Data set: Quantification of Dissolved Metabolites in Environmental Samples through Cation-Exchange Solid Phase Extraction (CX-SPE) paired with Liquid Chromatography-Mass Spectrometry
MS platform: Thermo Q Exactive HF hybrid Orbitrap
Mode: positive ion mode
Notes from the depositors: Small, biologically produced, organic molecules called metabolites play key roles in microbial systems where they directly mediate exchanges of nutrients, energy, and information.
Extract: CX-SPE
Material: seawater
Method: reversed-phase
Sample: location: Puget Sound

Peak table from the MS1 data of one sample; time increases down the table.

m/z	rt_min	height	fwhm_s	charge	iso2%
125.071	0.77	2.0e5	6	-	-
269.169	0.77	2.0e5	2	-	-
164.061	0.77	2.0e5	2	-	-
225.087	0.77	1.7e5	2	-	-
117.103	0.77	1.6e5	5	-	-
144.138	0.77	1.6e5	18	-	-
97.029	0.77	1.4e5	11	-	-
151.112	0.77	1.3e5	12	-	-
122.097	0.77	1.3e5	7	-	-
169.122	0.77	1.3e5	7	-	-
274.140	0.77	1.1e5	4	-	-
123.117	0.77	1.0e5	8	-	-
255.098	0.77	1.0e5	5	-	-
302.135	0.77	9.2e4	2	-	-
125.003	0.77	8.2e4	7	-	-
224.092	0.77	8.1e4	5	-	-
119.992	0.77	4.0e5	4	-	-
140.068	0.77	3.9e5	6	-	-
100.937	0.77	3.5e5	4	-	-
177.033	0.77	3.0e5	4	-	-
246.134	0.77	2.3e5	3	-	-
186.019	0.77	2.0e5	3	-	-
274.038	0.77	1.9e5	3	-	-
246.145	0.77	1.9e5	2	-	-
223.097	0.77	1.7e5	35	-	-
136.018	0.77	1.6e5	3	-	-
170.973	0.77	1.5e5	12	-	-
141.051	0.77	1.2e5	7	-	-
211.072	0.77	1.2e5	5	-	-
144.992	0.77	1.0e5	3	-	-
159.113	0.77	9.7e4	2	-	-
361.016	0.78	4.6e5	2	-	-
126.972	0.78	3.9e5	6	-	-
207.985	0.78	3.1e5	5	-	-
135.044	0.78	3.0e5	4	-	-
247.129	0.78	2.7e5	5	-	-
176.014	0.78	2.6e5	9	-	-
171.077	0.78	2.5e5	7	-	-
208.040	0.78	2.4e5	4	-	-
115.051	0.78	2.1e5	5	-	-
185.092	0.78	1.9e5	7	-	-
104.031	0.78	1.6e5	2	-	-
192.976	0.78	1.4e5	8	-	-
416.217	0.78	1.3e5	2	-	-
259.129	0.78	1.2e5	4	-	-
199.030	0.78	1.2e5	8	-	-
108.081	0.78	1.1e5	9	-	-
255.944	0.78	1.1e5	7	-	-
171.006	0.78	1.1e5	10	-	-
123.056	0.78	9.9e4	6	-	-
101.080	0.78	9.7e4	7	-	-
96.081	0.78	7.8e4	6	-	-
193.989	0.78	4.6e5	11	-	-
99.532	0.78	3.7e5	6	-	-
198.001	0.78	3.7e5	4	-	-
148.019	0.78	3.4e5	8	-	-
165.994	0.78	2.9e5	5	-	-
122.547	0.78	2.8e5	5	-	-
102.536	0.78	2.7e5	6	-	-
112.076	0.78	2.7e5	4	-	-
126.066	0.78	2.4e5	3	-	-
162.007	0.78	2.4e5	8	-	-
219.029	0.78	2.0e5	2	-	-
170.118	0.78	2.0e5	3	-	-
142.034	0.78	1.7e5	2	-	-
167.999	0.78	1.6e5	5	-	-
171.035	0.78	1.5e5	5	-	-
210.019	0.78	1.4e5	6	-	-
109.023	0.78	1.2e5	5	-	-
201.124	0.78	1.2e5	5	-	-
104.968	0.78	1.1e5	4	-	-
105.021	0.78	1.1e5	3	-	-
106.948	0.78	9.8e4	3	-	-
195.027	0.78	9.1e4	3	-	-
125.038	0.78	8.6e4	6	-	-
212.103	0.78	8.1e4	2	-	-
161.012	0.79	4.0e5	3	-	-
185.024	0.79	3.9e5	6	-	-
142.071	0.79	2.9e5	1	-	-
126.092	0.79	2.7e5	5	-	-
202.039	0.79	2.6e5	2	-	-
268.146	0.79	1.8e5	2	-	-
193.029	0.79	1.6e5	2	-	-
179.023	0.79	1.5e5	3	-	-
152.995	0.79	1.2e5	10	-	-
169.097	0.79	9.8e4	6	-	-
99.081	0.79	9.1e4	7	-	-
116.107	0.79	3.8e5	5	-	-
104.035	0.79	1.6e5	4	-	-
129.979	0.79	1.2e5	9	-	-
94.046	0.79	9.1e4	8	-	-
200.996	0.79	7.4e4	5	-	-
100.040	0.80	3.6e5	3	-	-
98.091	0.80	2.8e5	3	-	-
118.123	0.80	2.5e5	3	-	-
218.970	0.80	2.1e5	2	-	-
196.048	0.80	1.5e5	10	-	-
195.994	0.80	1.3e5	11	-	-
217.028	0.80	1.2e5	5	-	-
343.060	0.80	9.2e4	2	-	-
296.010	0.80	8.9e4	2	-	-
118.050	0.80	8.4e4	7	-	-
140.032	0.80	8.3e4	2	-	-
91.028	0.80	8.2e4	6	-	-
129.052	0.80	3.8e5	7	-	-
336.033	0.80	2.6e5	3	-	-
141.085	0.80	2.4e5	2	-	-
549.037	0.80	1.9e5	2	-	-
134.102	0.80	1.8e5	3	-	-
194.975	0.80	1.0e5	8	-	-
229.043	0.80	9.4e4	4	-	-
101.985	0.80	8.3e4	2	-	-
228.232	0.80	7.4e4	7	-	-
95.061	0.81	4.0e5	4	-	-
237.533	0.81	2.8e5	3	-	-
166.086	0.81	1.7e5	4	-	-
214.016	0.81	1.3e5	3	-	-
406.975	0.81	1.2e5	3	-	-
565.002	0.81	1.2e5	2	-	-
186.185	0.81	1.2e5	6	-	-
129.041	0.81	1.0e5	3	-	-
224.504	0.81	2.5e5	3	-	-
98.091	0.81	2.1e5	3	-	-
205.010	0.81	1.4e5	3	-	-
409.013	0.81	1.3e5	3	-	-
437.008	0.81	1.3e5	4	-	-
391.003	0.81	1.3e5	2	-	-
175.017	0.81	1.2e5	4	-	-
397.020	0.81	1.2e5	4	-	-
303.518	0.81	1.1e5	2	-	-
473.005	0.81	9.8e4	4	-	-
450.040	0.81	9.5e4	3	-	-
291.989	0.81	8.0e4	2	-	-
153.128	0.81	7.9e4	6	-	-
149.060	0.81	7.5e4	5	-	-
103.087	0.82	4.2e5	4	-	-
372.029	0.82	2.1e5	2	-	-
160.006	0.82	1.4e5	2	-	-
273.127	0.82	1.3e5	4	-	-
276.971	0.82	1.3e5	4	-	-
245.018	0.82	1.3e5	3	-	-
302.546	0.82	1.1e5	5	-	-
493.122	0.82	1.0e5	2	-	-
114.027	0.82	9.8e4	2	-	-
102.531	0.82	8.6e4	6	-	-
317.997	0.82	8.6e4	2	-	-
171.084	0.82	6.8e4	2	-	-
190.144	0.82	2.6e5	4	-	-
379.052	0.82	1.5e5	2	-	-
234.031	0.82	1.3e5	3	-	-
348.070	0.82	9.4e4	2	-	-
273.979	0.82	8.7e4	3	-	-
451.973	0.82	7.5e4	3	-	-
743.051	0.83	1.1e5	3	-	-
218.985	0.83	1.1e5	3	-	-
246.037	0.83	9.6e4	2	-	-
323.059	0.83	9.6e4	5	-	-
180.073	0.83	8.9e4	6	-	-
183.988	0.83	8.7e4	5	-	-
488.970	0.83	7.2e4	3	-	-
110.522	0.84	1.3e5	4	-	-
140.082	0.84	9.9e4	6	-	-
136.062	0.84	9.0e4	3	-	-
155.994	0.84	7.3e4	2	-	-
171.993	0.84	3.7e5	6	-	-
173.030	0.84	2.0e5	11	-	-
169.977	0.84	1.7e5	6	-	-
137.988	0.84	1.6e5	9	-	-
202.017	0.84	9.8e4	1	-	-
339.069	0.85	2.7e5	5	-	-
147.031	0.85	1.8e5	11	-	-
228.106	0.85	1.1e5	29	-	-
236.985	0.85	1.1e5	5	-	-
195.000	0.85	7.9e4	5	-	-
233.150	0.85	7.5e4	3	-	-
109.076	0.85	7.4e4	2	-	-
97.515	0.85	6.9e4	4	-	-
101.080	0.85	6.9e4	3	-	-
192.160	0.86	1.0e5	3	-	-
114.039	0.86	9.9e4	3	-	-
180.990	0.86	8.9e4	6	-	-
313.159	0.86	7.8e4	2	-	-
114.967	0.86	7.2e4	4	-	-
216.096	0.86	4.5e5	54	-	-
144.084	0.86	2.1e5	8	-	-
184.540	0.86	1.3e5	9	-	-
116.035	0.86	1.3e5	2	-	-
124.097	0.86	1.1e5	6	-	-
152.036	0.86	7.5e4	3	-	-
111.969	0.87	1.9e5	10	-	-
191.023	0.87	1.7e5	5	-	-
107.071	0.87	1.2e5	7	-	-
167.107	0.87	6.6e4	6	-	-
159.031	0.87	3.6e5	63	-	-
215.087	0.87	3.3e5	78	-	-
200.973	0.87	1.5e5	172	-	-
195.959	0.87	1.3e5	5	-	-
114.965	0.87	9.2e4	6	-	-
185.559	0.87	8.1e4	5	-	-
304.129	0.88	3.4e5	2	-	-
237.151	0.88	1.9e5	2	-	-
283.150	0.88	1.9e5	2	-	-
98.072	0.88	1.8e5	2	-	-
140.639	0.88	1.7e5	3	-	-
193.161	0.88	1.6e5	2	-	-
278.122	0.88	1.5e5	1	-	-
132.004	0.88	1.3e5	9	-	-
147.990	0.88	9.6e4	2	-	-
179.064	0.88	8.4e4	3	-	-
180.984	0.88	8.2e4	2	-	-
232.929	0.88	7.2e4	2	-	-
255.011	0.88	4.4e5	4	-	-
119.066	0.88	3.3e5	2	-	-
225.196	0.88	2.9e5	2	-	-
316.053	0.88	2.2e5	3	-	-
168.565	0.88	1.8e5	2	-	-
232.120	0.88	1.6e5	11	-	-
126.990	0.88	1.5e5	8	-	-
149.953	0.88	1.3e5	8	-	-
175.119	0.88	1.3e5	2	-	-
225.026	0.88	1.2e5	1	-	-
298.042	0.88	1.2e5	3	-	-
392.288	0.88	1.1e5	1	-	-
196.170	0.88	1.1e5	3	-	-
237.001	0.88	1.0e5	4	-	-
213.925	0.88	9.7e4	6	-	-
179.030	0.88	9.4e4	2	-	-
238.157	0.88	9.0e4	1	-	-
151.950	0.88	8.5e4	5	-	-
149.035	0.88	7.9e4	6	-	-
273.022	0.88	7.8e4	2	-	-
214.254	0.88	6.9e4	4	-	-
199.988	0.89	4.6e5	6	-	-
117.960	0.89	4.1e5	1	-	-
156.991	0.89	3.9e5	1	-	-
130.967	0.89	3.8e5	2	-	-
200.133	0.89	3.7e5	1	-	-
149.956	0.89	3.3e5	1	-	-
112.018	0.89	3.3e5	1	-	-
186.981	0.89	3.0e5	1	-	-
161.970	0.89	2.7e5	1	-	-
90.508	0.89	2.7e5	1	-	-
133.975	0.89	2.6e5	1	-	-
118.968	0.89	2.4e5	1	-	-
112.967	0.89	2.1e5	2	-	-
354.034	0.89	1.8e5	2	-	-
156.966	0.89	1.5e5	2	-	-
447.347	0.89	1.5e5	3	-	-
100.025	0.89	1.4e5	30	-	-
135.945	0.89	1.2e5	2	-	-
172.977	0.89	1.2e5	2	-	-
125.961	0.89	8.5e4	2	-	-
253.980	0.89	7.7e4	2	-	-
175.535	0.89	7.4e4	2	-	-
145.000	0.89	7.4e4	5	-	-
177.552	0.89	7.1e4	3	-	-
146.961	0.89	6.8e4	2	-	-
248.051	0.89	6.5e4	2	-	-
271.990	0.89	4.3e5	2	-	-
128.020	0.89	3.5e5	159	-	-
286.159	0.89	2.9e5	2	-	-
114.972	0.89	2.9e5	3	-	-
165.046	0.89	2.8e5	2	-	-
90.948	0.89	2.8e5	3	-	-
313.017	0.89	2.6e5	2	-	-
290.001	0.89	2.3e5	2	-	-
120.981	0.89	2.3e5	3	-	-
255.044	0.89	2.3e5	2	-	-
180.087	0.89	2.2e5	3	-	-
310.979	0.89	2.1e5	2	-	-
299.985	0.89	2.1e5	2	-	-
149.941	0.89	1.4e5	4	-	-
110.009	0.89	1.3e5	2	-	-
144.605	0.89	1.1e5	2	-	-
231.995	0.89	1.1e5	2	-	-
341.012	0.89	8.7e4	2	-	-
204.967	0.89	8.1e4	4	-	-
219.048	0.90	4.4e5	151	-	-
256.137	0.90	2.9e5	1	-	-
97.040	0.90	2.6e5	2	-	-
125.083	0.90	1.2e5	4	-	-
99.068	0.90	4.4e5	2	-	-
126.092	0.90	4.4e5	2	-	-
144.102	0.90	4.4e5	2	-	-
231.134	0.90	3.4e5	1	-	-
104.107	0.90	3.1e5	2	-	-
274.038	0.90	2.8e5	2	-	-
112.051	0.90	2.6e5	2	-	-
156.052	0.90	2.1e5	3	-	-
246.145	0.90	2.0e5	3	-	-
376.032	0.90	2.0e5	2	-	-
109.065	0.90	1.4e5	5	-	-
232.093	0.90	1.4e5	2	-	-
110.526	0.91	4.4e5	3	-	-
170.081	0.91	3.9e5	2	-	-
219.134	0.91	3.6e5	2	-	-
154.050	0.91	3.2e5	2	-	-
199.108	0.91	3.1e5	2	-	-
367.072	0.91	3.1e5	1	-	-
140.107	0.91	2.8e5	5	-	-
200.128	0.91	2.5e5	4	-	-
272.023	0.91	2.5e5	2	-	-
129.066	0.91	2.2e5	2	-	-
209.016	0.91	2.1e5	2	-	-
257.114	0.91	2.1e5	2	-	-
151.087	0.91	2.0e5	2	-	-
208.061	0.91	1.9e5	3	-	-
102.128	0.91	1.8e5	2	-	-
167.081	0.91	1.8e5	3	-	-
128.046	0.91	1.7e5	2	-	-
204.033	0.91	1.7e5	1	-	-
201.124	0.91	1.7e5	4	-	-
180.066	0.91	1.6e5	1	-	-
141.102	0.91	1.5e5	3	-	-
245.114	0.91	1.5e5	2	-	-
164.071	0.91	1.5e5	2	-	-
162.113	0.91	1.4e5	2	-	-
212.092	0.91	1.4e5	2	-	-
156.040	0.91	1.3e5	5	-	-
258.109	0.91	1.3e5	2	-	-
228.098	0.91	1.3e5	2	-	-
285.108	0.91	1.3e5	2	-	-
286.140	0.91	1.2e5	2	-	-
150.055	0.91	1.2e5	2	-	-
200.092	0.91	1.2e5	2	-	-
108.045	0.91	1.2e5	5	-	-
174.076	0.91	1.1e5	5	-	-
297.108	0.91	1.1e5	3	-	-
272.124	0.91	1.1e5	2	-	-
287.124	0.91	1.1e5	2	-	-
244.130	0.91	9.9e4	3	-	-
184.061	0.91	8.8e4	9	-	-
170.093	0.91	7.7e4	2	-	-
172.097	0.91	4.2e5	2	-	-
208.097	0.91	4.0e5	2	-	-
185.092	0.91	3.7e5	2	-	-
224.092	0.91	3.1e5	2	-	-
211.108	0.91	3.0e5	2	-	-
168.066	0.91	3.0e5	3	-	-
186.113	0.91	3.0e5	3	-	-
238.108	0.91	2.7e5	3	-	-
170.118	0.91	2.7e5	7	-	-
213.124	0.91	2.6e5	3	-	-
211.072	0.91	2.5e5	2	-	-
127.050	0.91	2.4e5	2	-	-
227.103	0.91	2.4e5	2	-	-
210.076	0.91	2.4e5	3	-	-
225.087	0.91	2.4e5	2	-	-
187.108	0.91	2.4e5	2	-	-
218.005	0.91	2.4e5	3	-	-
104.071	0.91	2.3e5	2	-	-
165.102	0.91	2.3e5	2	-	-
173.100	0.91	2.2e5	2	-	-
326.996	0.91	2.2e5	2	-	-
215.103	0.91	2.1e5	1	-	-
213.087	0.91	2.0e5	2	-	-
257.150	0.91	2.0e5	2	-	-
190.108	0.91	2.0e5	2	-	-
198.113	0.91	1.9e5	3	-	-
241.119	0.91	1.8e5	4	-	-
223.108	0.91	1.8e5	2	-	-
168.102	0.91	1.7e5	6	-	-
215.139	0.91	1.7e5	2	-	-
209.092	0.91	1.7e5	2	-	-
188.128	0.91	1.7e5	5	-	-
259.129	0.91	1.6e5	3	-	-
196.061	0.91	1.6e5	2	-	-
246.043	0.91	1.5e5	1	-	-
269.114	0.91	1.5e5	2	-	-
204.123	0.91	1.5e5	2	-	-
222.076	0.91	1.5e5	2	-	-
183.077	0.91	1.5e5	2	-	-
158.093	0.91	1.5e5	1	-	-
157.061	0.91	1.4e5	2	-	-
199.072	0.91	1.4e5	1	-	-
186.076	0.91	1.3e5	2	-	-
113.035	0.91	1.3e5	2	-	-
159.113	0.91	1.3e5	2	-	-
212.128	0.91	1.3e5	7	-	-
266.103	0.91	1.3e5	2	-	-
244.118	0.91	1.3e5	2	-	-
178.087	0.91	1.3e5	2	-	-
218.139	0.91	1.2e5	3	-	-
198.076	0.91	1.2e5	4	-	-
214.144	0.91	1.2e5	11	-	-
261.145	0.91	1.1e5	1	-	-
226.119	0.91	1.0e5	2	-	-
258.044	0.91	1.0e5	2	-	-
185.034	0.91	1.0e5	3	-	-
288.156	0.91	9.7e4	2	-	-
225.123	0.91	9.6e4	4	-	-
225.022	0.91	9.5e4	2	-	-
242.139	0.91	9.3e4	3	-	-
214.054	0.91	8.9e4	3	-	-
298.129	0.91	8.1e4	2	-	-
105.049	0.92	4.6e5	2	-	-
299.001	0.92	4.5e5	2	-	-
563.026	0.92	4.5e5	2	-	-
165.066	0.92	3.9e5	2	-	-
99.018	0.92	3.4e5	2	-	-
